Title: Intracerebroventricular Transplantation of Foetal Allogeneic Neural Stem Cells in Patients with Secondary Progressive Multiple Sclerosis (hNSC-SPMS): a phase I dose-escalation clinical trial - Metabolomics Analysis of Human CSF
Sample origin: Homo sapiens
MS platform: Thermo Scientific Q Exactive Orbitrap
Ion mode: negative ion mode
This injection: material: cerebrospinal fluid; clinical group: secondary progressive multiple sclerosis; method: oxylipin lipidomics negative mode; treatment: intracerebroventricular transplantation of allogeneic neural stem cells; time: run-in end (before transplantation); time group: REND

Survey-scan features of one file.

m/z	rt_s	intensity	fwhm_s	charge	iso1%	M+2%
180.066	53	1.1e5	2	-	-	-
267.074	53	1.1e5	2	-	-	-
205.035	53	1.0e5	3	-	-	-
202.073	53	1.0e5	6	-	-	-
133.049	53	9.4e4	2	-	-	-
313.053	53	9.2e4	2	-	-	-
232.975	53	9.1e4	2	-	-	-
325.066	53	9.0e4	2	-	-	-
180.917	53	8.6e4	4	-	-	-
208.983	53	8.5e4	3	-	-	-
160.061	53	8.3e4	2	-	-	-
282.060	53	7.9e4	2	-	-	-
252.980	53	7.5e4	2	-	-	-
263.009	53	7.2e4	2	-	-	-
292.943	53	7.0e4	3	-	-	-
235.974	53	6.9e4	2	-	-	-
187.990	53	6.6e4	2	-	-	-
432.985	53	5.7e4	2	-	-	-
237.002	53	5.6e4	2	-	-	-
289.974	53	5.3e4	2	-	-	-
136.862	53	5.2e4	6	-	-	-
142.050	53	5.2e4	22	-	-	-
114.935	53	4.9e4	61	-	-	-
347.885	53	4.7e4	2	-	-	-
440.060	53	4.7e4	2	-	-	-
134.046	53	3.6e4	126	-	-	-
257.900	53	3.5e4	8	-	-	-
479.922	53	3.3e4	4	-	-	-
267.944	53	2.9e4	3	-	-	-
178.920	53	2.9e5	4	-	-	-
130.086	53	2.6e5	2	-	-	-
413.904	53	1.5e5	3	-	-	-
242.067	53	1.5e5	2	-	-	-
245.983	53	1.2e5	2	-	-	-
551.148	53	1.2e5	2	1	40	-
276.086	53	1.2e5	2	-	-	-
103.919	53	1.2e5	64	-	-	-
258.997	53	1.2e5	2	-	-	-
222.030	53	1.1e5	3	-	-	-
316.956	53	1.1e5	2	-	-	-
139.050	53	1.0e5	22	-	-	-
269.942	53	9.4e4	2	-	-	-
257.076	53	9.3e4	3	-	-	-
371.011	53	9.0e4	2	-	-	-
171.946	53	9.0e4	3	-	-	-
326.984	53	8.6e4	3	-	-	-
124.890	53	8.4e4	13	-	-	-
381.040	53	7.7e4	2	-	-	-
318.953	53	6.9e4	2	-	-	-
271.940	53	6.6e4	3	-	-	-
261.041	53	6.4e4	2	-	-	-
335.961	53	6.0e4	4	-	-	-
230.013	53	6.0e4	2	-	-	-
258.958	53	5.9e4	2	-	-	-
206.938	53	5.7e4	3	-	-	-
227.905	53	5.6e4	4	-	-	-
374.914	53	5.5e4	2	-	-	-
376.911	53	5.4e4	2	-	-	-
384.943	53	5.1e4	2	-	-	-
269.088	53	4.9e4	2	-	-	-
110.023	53	4.9e4	35	-	-	-
247.044	53	4.9e4	2	-	-	-
415.900	53	4.8e4	3	-	-	-
269.026	53	4.8e4	2	-	-	-
155.045	53	4.7e4	19	-	-	-
325.016	53	4.7e4	3	-	-	-
207.923	53	4.7e4	14	-	-	-
104.927	53	4.6e4	38	-	-	-
457.941	53	4.5e4	8	-	-	-
294.940	53	4.3e4	2	-	-	-
423.933	53	4.3e4	9	-	-	-
324.853	53	4.2e4	3	-	-	-
386.940	53	4.1e4	2	-	-	-
116.034	53	4.0e4	8	-	-	-
144.066	53	3.9e4	70	-	-	-
223.918	53	3.9e4	12	-	-	-
260.994	53	3.9e4	2	-	-	-
141.030	53	3.7e4	13	-	-	-
155.951	53	3.2e4	2	-	-	-
250.976	53	3.1e4	2	-	-	-
129.029	53	2.7e4	2	-	-	-
270.960	53	3.1e5	10	-	-	-
181.918	53	1.8e5	4	-	-	-
162.995	53	1.2e5	3	-	-	-
190.920	53	1.0e5	13	-	-	-
322.856	53	8.9e4	3	-	-	-
204.941	53	7.7e4	4	-	-	-
180.920	53	7.2e4	4	-	-	-
320.859	53	6.4e4	3	-	-	-
369.961	53	6.2e4	4	-	-	-
183.915	53	6.2e4	4	-	-	-
264.898	53	5.6e4	3	-	-	-
272.929	53	5.5e4	4	-	-	-
262.900	53	5.4e4	4	-	-	-
471.863	53	5.3e4	3	-	-	-
148.967	53	5.3e4	3	-	-	-
332.885	53	5.0e4	4	-	-	-
337.013	53	5.0e4	3	-	-	-
330.888	53	5.0e4	4	-	-	-
188.046	53	4.4e4	4	-	-	-
120.898	53	4.3e4	7	-	-	-
394.971	53	4.2e4	2	-	-	-
184.944	53	3.7e4	5	-	-	-
274.926	53	3.6e4	4	-	-	-
210.950	53	3.4e4	8	-	-	-
182.916	53	3.3e4	4	-	-	-
217.895	53	3.1e4	3	-	-	-
229.902	53	3.0e4	2	-	-	-
192.975	53	2.9e4	2	-	-	-
182.057	53	2.8e4	5	-	-	-
317.945	53	2.7e4	2	-	-	-
171.027	54	1.3e5	99	-	-	-
208.953	54	8.8e4	9	-	-	-
217.884	54	8.6e4	6	-	-	-
198.924	54	7.2e4	4	-	-	-
192.077	54	7.0e4	64	-	-	-
192.935	54	4.4e4	7	-	-	-
136.051	54	2.5e5	23	-	-	-
229.069	54	1.5e5	3	-	-	-
137.035	54	1.2e5	8	-	-	-
166.061	54	9.3e4	23	-	-	-
154.927	54	8.3e4	19	-	-	-
111.019	54	7.7e4	23	-	-	-
174.886	54	6.9e4	11	-	-	-
173.046	54	5.9e4	8	-	-	-
213.001	54	5.8e4	15	-	-	-
123.019	54	5.5e4	21	-	-	-
205.073	54	5.3e4	7	-	-	-
282.958	54	5.2e4	8	-	-	-
219.088	54	4.7e4	24	-	-	-
138.030	54	4.6e4	9	-	-	-
292.987	54	4.6e4	11	-	-	-
207.088	54	4.5e4	31	-	-	-
121.896	54	3.6e4	3	-	-	-
231.088	54	3.5e4	23	-	-	-
199.062	54	3.4e4	5	-	-	-
151.061	54	3.3e4	26	-	-	-
195.934	54	3.3e4	3	-	-	-
163.051	54	3.3e4	12	-	-	-
220.871	54	3.0e4	5	-	-	-
213.078	54	3.0e4	33	-	-	-
135.019	54	3.0e4	6	-	-	-
246.100	54	2.8e4	5	-	-	-
119.946	54	2.7e4	8	-	-	-
122.035	55	2.4e5	23	-	-	-
125.034	55	1.6e5	62	-	-	-
107.024	55	1.2e5	63	-	-	-
175.014	55	1.1e5	4	-	-	-
177.077	55	8.3e4	27	-	-	-
164.046	55	8.2e4	7	-	-	-
178.062	55	7.0e4	20	-	-	-
233.104	55	5.0e4	65	-	-	-
217.073	55	4.4e4	6	-	-	-
149.035	55	4.2e4	7	-	-	-
176.046	55	3.6e4	10	-	-	-
120.019	55	3.6e4	26	-	-	-
186.067	55	3.1e4	4	-	-	-
360.974	55	3.0e4	10	-	-	-
232.084	55	2.7e4	4	-	-	-
172.998	55	7.1e4	4	-	-	-
227.053	55	6.2e4	3	-	-	-
350.945	55	4.4e4	5	-	-	-
125.891	55	3.9e4	20	-	-	-
296.891	55	3.7e4	8	-	-	-
224.999	55	3.4e4	6	-	-	-
200.093	55	2.5e4	23	-	-	-
175.062	56	1.2e5	13	-	-	-
306.919	56	4.8e4	12	-	-	-
173.868	56	4.1e4	11	-	-	-
183.027	56	3.7e4	2	-	-	-
137.046	56	3.1e4	17	-	-	-
175.865	56	3.0e4	7	-	-	-
288.859	56	2.8e4	2	-	-	-
286.862	56	2.6e4	3	-	-	-
134.035	56	2.5e5	26	-	-	-
124.050	56	2.0e5	68	-	-	-
102.955	56	1.5e5	13	-	-	-
171.067	56	1.0e5	28	-	-	-
140.046	56	9.4e4	21	-	-	-
162.019	56	9.2e4	7	-	-	-
149.046	56	8.0e4	9	-	-	-
195.113	56	7.4e4	5	-	-	-
146.035	56	7.0e4	13	-	-	-
128.870	56	6.8e4	12	-	-	-
104.953	56	6.1e4	13	-	-	-
193.073	56	5.6e4	7	-	-	-
216.089	56	4.9e4	8	-	-	-
131.875	56	3.8e4	12	-	-	-
325.888	56	3.7e4	15	-	-	-
148.949	56	3.5e4	22	-	-	-
177.040	56	2.7e4	5	-	-	-
188.057	56	2.6e4	4	-	-	-
128.880	56	2.3e4	2	-	-	-
148.051	57	3.1e5	23	1	8	-
132.056	57	2.4e5	66	-	-	-
133.040	57	1.4e5	65	-	-	-
189.078	57	9.9e4	24	-	-	-
187.062	57	8.5e4	8	-	-	-
174.067	57	8.4e4	63	-	-	-
126.880	57	6.5e4	12	-	-	-
127.872	57	6.2e4	10	-	-	-
181.050	57	5.2e4	4	-	-	-
191.057	57	4.8e4	6	-	-	-
128.877	57	4.2e4	12	-	-	-
228.903	57	4.0e4	9	-	-	-
190.073	57	3.9e4	20	-	-	-
172.051	57	3.8e4	20	-	-	-
170.943	57	3.7e4	10	-	-	-
214.073	57	3.7e4	7	-	-	-
142.995	57	3.4e4	4	-	-	-
204.089	57	3.3e4	20	-	-	-
196.072	57	2.7e4	9	-	-	-
115.029	57	2.4e4	4	-	-	-
163.062	57	1.8e5	21	-	-	-
145.051	57	1.5e5	13	-	-	-
121.051	57	1.4e5	26	-	-	-
110.035	57	1.3e5	27	-	-	-
107.035	57	1.2e5	25	-	-	-
157.051	57	1.1e5	24	-	-	-
118.040	57	9.9e4	31	-	-	-
238.932	57	6.9e4	14	-	-	-
201.077	57	6.5e4	22	-	-	-
129.878	57	5.2e4	13	-	-	-
207.836	57	5.2e4	12	-	-	-
156.056	57	5.2e4	21	-	-	-
205.839	57	5.0e4	13	-	-	-
130.867	57	4.7e4	11	-	-	-
150.030	57	4.7e4	10	-	-	-
126.030	57	4.3e4	30	-	-	-
172.062	57	4.2e4	21	-	-	-
190.062	57	3.9e4	19	-	-	-
228.089	57	3.4e4	6	-	-	-
129.870	57	3.2e4	9	-	-	-
183.067	57	3.2e4	29	-	-	-
181.072	57	2.9e4	3	-	-	-
172.867	57	2.8e4	9	-	-	-
181.061	57	2.8e4	8	-	-	-
151.070	57	2.5e4	3	-	-	-
240.929	57	2.5e4	5	-	-	-
189.863	57	2.2e4	3	-	-	-
131.035	57	1.4e5	9	-	-	-
162.066	57	1.3e5	65	-	-	-
161.961	57	1.0e5	59	-	-	-
160.051	57	9.9e4	9	-	-	-
133.051	57	9.7e4	24	-	-	-
138.066	57	8.6e4	66	-	-	-
152.046	57	8.2e4	11	-	-	-
116.024	57	7.7e4	24	-	-	-
154.898	57	5.2e4	11	-	-	-
142.040	57	4.9e4	21	-	-	-
170.870	57	4.6e4	11	-	-	-
198.078	57	3.7e4	24	-	-	-
158.035	57	3.6e4	7	-	-	-
122.024	57	2.7e4	34	-	-	-
244.898	57	2.4e4	8	-	-	-
227.912	57	2.2e4	3	-	-	-
195.088	57	2.2e4	3	-	-	-
127.050	58	1.7e5	67	-	-	-
121.040	58	1.7e5	64	-	-	-
119.024	58	9.2e4	21	-	-	-
245.947	58	9.1e4	55	-	-	-
113.034	58	6.5e4	62	-	-	-
135.067	58	3.0e4	25	-	-	-
129.029	58	2.5e4	5	-	-	-
108.055	58	2.5e4	3	-	-	-
208.072	58	2.3e4	3	-	-	-
131.043	58	2.3e4	4	-	-	-
180.077	58	7.6e4	63	-	-	-
171.077	58	3.7e4	64	-	-	-
152.071	58	2.9e4	66	-	-	-
260.116	58	2.5e4	6	-	-	-
237.099	58	2.2e4	7	-	-	-
151.050	58	1.4e5	66	-	-	-
194.093	58	1.1e5	65	-	-	-
135.055	58	9.4e4	66	-	-	-
225.915	58	7.0e4	34	-	-	-
114.018	58	3.8e4	68	-	-	-
212.104	58	2.8e4	7	-	-	-
501.087	58	2.3e4	4	-	-	-
150.066	59	2.9e5	68	-	-	-
261.942	59	2.3e5	57	-	-	-
108.019	59	6.8e4	63	-	-	-
204.077	59	3.3e4	64	-	-	-
510.852	59	2.7e4	6	-	-	-
186.113	59	7.5e4	4	-	-	-
168.077	59	6.7e4	65	-	-	-
183.897	59	6.2e4	32	-	-	-
212.048	59	4.8e4	4	-	-	-
213.049	59	4.5e4	16	-	-	-
156.066	59	4.1e4	60	-	-	-
585.982	59	3.8e4	20	-	-	-
255.197	59	2.6e4	4	-	-	-
263.115	59	2.2e4	3	-	-	-
105.044	60	7.7e4	70	-	-	-
291.885	60	6.5e4	4	-	-	-
166.923	60	4.0e4	37	-	-	-
186.865	60	2.6e4	10	-	-	-
182.896	60	2.5e4	12	-	-	-
153.066	60	9.3e4	67	-	-	-
293.883	60	4.2e4	4	-	-	-
587.979	60	3.5e4	11	-	-	-
213.025	60	3.5e4	3	-	-	-
167.019	60	1.7e5	5	-	-	-
139.907	60	4.4e4	69	-	-	-
150.988	60	4.4e4	4	-	-	-
145.966	60	4.3e4	40	-	-	-
411.959	60	3.2e4	2	-	-	-
311.943	60	3.1e4	2	-	-	-
172.097	60	2.3e4	4	-	-	-
316.948	61	6.5e4	17	-	-	-
379.906	61	3.8e4	28	-	-	-
156.958	61	3.6e4	46	-	-	-
319.873	61	2.8e4	6	-	-	-
117.045	61	2.6e4	62	-	-	-
140.071	61	1.2e5	84	-	-	-
312.927	61	2.4e4	2	-	-	-
384.935	61	2.3e4	6	-	-	-
394.891	61	2.1e4	4	-	-	-
126.055	62	1.5e5	74	-	-	-
280.989	62	7.6e4	23	-	-	-
136.931	62	3.2e4	54	-	-	-
164.926	62	1.3e5	50	-	-	-
180.899	62	6.3e4	33	-	-	-
137.891	62	2.7e4	22	-	-	-
166.086	62	2.6e4	7	-	-	-
139.016	62	2.5e4	9	-	-	-
248.960	62	1.0e5	34	-	-	-
182.093	62	7.9e4	67	-	-	-
136.893	62	6.3e4	12	-	-	-
111.055	62	5.6e4	68	-	-	-
136.909	62	5.2e4	34	-	-	-
189.956	62	5.0e4	58	-	-	-
254.926	62	3.8e4	44	-	-	-
140.082	62	2.9e4	66	-	-	-
125.898	62	2.4e4	12	-	-	-
125.071	63	1.9e5	65	-	-	-
225.897	63	3.1e4	31	-	-	-
150.012	63	2.4e4	13	-	-	-
129.045	63	2.6e4	24	-	-	-
197.093	64	5.6e4	68	-	-	-
307.948	64	5.0e4	42	-	-	-
158.081	64	4.9e4	6	-	-	-
287.942	64	4.0e4	35	-	-	-
200.949	64	3.7e4	38	-	-	-
316.076	64	2.2e4	4	-	-	-
267.929	64	8.8e4	35	-	-	-
335.917	64	6.4e4	31	-	-	-
125.060	64	3.9e4	5	-	-	-
192.114	64	3.8e4	67	-	-	-
226.966	64	2.6e4	29	-	-	-
596.010	64	2.2e4	3	-	-	-
397.889	64	3.8e4	52	-	-	-
196.971	64	2.5e4	8	-	-	-
177.040	65	2.3e4	4	-	-	-
661.998	65	2.1e4	5	-	-	-
175.014	66	1.6e5	4	-	-	-
357.924	66	6.9e4	36	-	-	-
177.011	66	5.5e4	4	-	-	-
247.014	66	5.2e4	4	-	-	-
383.976	66	3.5e4	3	-	-	-
216.980	66	3.4e4	3	-	-	-
361.994	66	2.5e4	2	-	-	-
660.001	66	2.5e4	8	-	-	-
185.042	66	2.0e5	4	-	-	-
229.069	66	1.1e5	4	-	-	-
206.951	66	3.8e4	3	-	-	-
257.100	66	3.7e4	2	-	-	-
197.902	66	3.1e4	30	-	-	-
209.950	66	2.9e4	4	-	-	-
326.903	66	2.5e4	26	-	-	-
175.988	66	2.5e4	2	-	-	-
286.970	66	2.3e4	9	-	-	-
551.148	66	2.3e4	14	-	-	-
219.978	66	2.1e4	2	-	-	-
181.072	66	2.0e4	3	-	-	-
166.098	66	9.2e4	66	-	-	-
194.973	66	5.2e4	64	-	-	-
290.940	66	4.1e4	48	-	-	-
188.986	66	3.2e4	4	-	-	-
237.014	66	2.7e4	2	-	-	-
228.089	66	2.3e4	15	-	-	-
261.978	66	2.3e4	2	-	-	-
241.109	66	2.3e4	13	-	-	-
136.893	67	6.0e4	2	-	-	-
396.891	67	2.4e4	30	-	-	-
151.070	67	2.3e4	30	-	-	-
137.071	67	1.9e5	70	-	-	-
339.920	67	3.2e4	71	-	-	-
163.051	67	2.4e4	7	-	-	-
163.087	68	6.6e4	71	-	-	-
137.023	68	2.8e4	6	-	-	-
260.115	68	2.5e4	7	-	-	-
168.066	68	2.4e4	72	-	-	-
175.959	68	2.1e4	3	-	-	-
131.035	68	1.3e5	21	-	-	-
249.136	68	3.0e4	61	-	-	-
214.073	68	2.4e4	9	-	-	-
116.034	68	2.3e4	3	-	-	-
186.929	68	4.1e4	52	-	-	-
108.055	68	2.6e4	25	-	-	-
